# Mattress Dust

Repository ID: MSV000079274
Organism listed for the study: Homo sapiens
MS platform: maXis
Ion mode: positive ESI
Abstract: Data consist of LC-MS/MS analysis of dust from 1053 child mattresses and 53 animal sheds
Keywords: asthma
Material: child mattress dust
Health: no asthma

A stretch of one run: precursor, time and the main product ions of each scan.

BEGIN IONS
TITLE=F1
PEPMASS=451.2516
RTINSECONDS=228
114.0917 9
208.1790 3
209.1640 7
226.1932 5
227.1791 3
228.1604 3
322.2495 8
340.2574 3
435.3309 12
436.3333 3
451.2509 100
END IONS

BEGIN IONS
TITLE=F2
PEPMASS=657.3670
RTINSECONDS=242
657.3679 100
END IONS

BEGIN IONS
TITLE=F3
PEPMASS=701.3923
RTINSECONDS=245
701.3931 100
END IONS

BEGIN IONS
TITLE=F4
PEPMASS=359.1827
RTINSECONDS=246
133.0858 36
145.0156 59
159.0638 31
163.0274 23
174.0731 34
189.0431 46
196.0882 57
207.0539 27
233.0672 81
251.0793 23
262.1199 36
277.0956 23
315.1545 22
337.1687 35
359.1835 100
END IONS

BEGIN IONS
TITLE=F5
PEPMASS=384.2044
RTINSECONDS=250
251.0840 9
381.6995 9
384.2039 100
END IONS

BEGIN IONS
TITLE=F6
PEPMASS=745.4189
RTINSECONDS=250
745.4175 100
END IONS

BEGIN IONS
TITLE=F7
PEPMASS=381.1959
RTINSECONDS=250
139.0500 22
152.0640 19
174.0782 20
189.0443 29
196.0862 20
205.0843 23
233.0697 39
277.0947 25
359.1765 21
381.1937 100
END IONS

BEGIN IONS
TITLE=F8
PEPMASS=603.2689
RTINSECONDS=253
209.0491 4
227.0601 36
245.0709 47
246.0735 4
263.0812 29
415.1649 100
416.1674 20
END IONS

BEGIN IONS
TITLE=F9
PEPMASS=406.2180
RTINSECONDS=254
233.0632 7
403.7135 7
406.2193 100
END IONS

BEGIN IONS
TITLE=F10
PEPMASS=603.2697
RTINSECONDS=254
209.0503 5
227.0607 38
228.0600 9
245.0701 53
246.0712 11
263.0812 47
415.1644 100
416.1667 21
433.1740 6
END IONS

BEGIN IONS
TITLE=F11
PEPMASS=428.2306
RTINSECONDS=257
425.2173 3
428.2310 100
END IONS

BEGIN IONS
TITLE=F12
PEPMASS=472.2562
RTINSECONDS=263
177.1127 3
406.2228 3
469.2570 3
469.7498 5
470.2451 4
472.2560 100
END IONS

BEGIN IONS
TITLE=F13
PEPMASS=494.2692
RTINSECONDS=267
133.0856 4
144.0808 5
177.1165 4
277.0954 5
349.1881 6
491.2645 6
491.7604 6
492.2659 7
494.2701 100
END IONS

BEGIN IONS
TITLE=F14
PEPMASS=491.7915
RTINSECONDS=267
133.0856 94
221.1372 100
END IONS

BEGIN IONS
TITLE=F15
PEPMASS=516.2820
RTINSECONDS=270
177.1121 5
513.2780 6
513.7803 5
516.2830 100
END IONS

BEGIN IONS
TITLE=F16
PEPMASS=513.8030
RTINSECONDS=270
144.0765 100
166.0915 48
240.1111 31
277.0948 33
END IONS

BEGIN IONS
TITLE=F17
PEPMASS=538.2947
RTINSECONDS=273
144.0809 4
166.0875 4
177.1077 7
395.4865 4
535.2776 4
538.2958 100
END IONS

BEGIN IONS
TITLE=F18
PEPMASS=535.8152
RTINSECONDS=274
144.0785 100
513.7758 41
END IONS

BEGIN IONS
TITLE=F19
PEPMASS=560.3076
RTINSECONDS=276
133.0835 5
144.0772 7
177.1136 4
557.3014 8
560.3055 100
END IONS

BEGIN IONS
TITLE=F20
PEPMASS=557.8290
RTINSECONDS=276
133.0903 98
177.1092 100
END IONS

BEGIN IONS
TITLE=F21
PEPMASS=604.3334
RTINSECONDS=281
133.0894 6
144.0786 7
177.1121 4
604.3353 100
END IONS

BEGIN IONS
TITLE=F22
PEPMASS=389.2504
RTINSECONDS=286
149.0235 11
389.2516 100
END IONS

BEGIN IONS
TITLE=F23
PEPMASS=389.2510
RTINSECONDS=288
149.0230 14
387.2200 8
389.2516 100
END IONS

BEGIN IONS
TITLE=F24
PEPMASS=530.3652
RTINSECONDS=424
429.1980 3
530.3650 100
END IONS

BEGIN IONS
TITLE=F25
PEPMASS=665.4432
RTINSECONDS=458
665.4422 100
END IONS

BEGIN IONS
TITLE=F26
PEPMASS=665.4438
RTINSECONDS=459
665.4442 100
END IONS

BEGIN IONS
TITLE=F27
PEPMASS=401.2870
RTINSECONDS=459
296.2950 100
297.2984 23
401.2861 13
END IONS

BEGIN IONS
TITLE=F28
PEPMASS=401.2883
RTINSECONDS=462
281.2479 1
296.2952 23
297.2975 7
298.2994 1
399.1762 3
401.2878 100
END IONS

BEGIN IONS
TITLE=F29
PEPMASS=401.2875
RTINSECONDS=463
281.2490 2
296.2954 38
297.2990 11
298.3001 3
399.1780 4
401.2874 100
END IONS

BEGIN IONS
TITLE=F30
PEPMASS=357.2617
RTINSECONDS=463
282.2791 5
296.2962 34
297.2977 13
298.3034 4
357.2610 100
END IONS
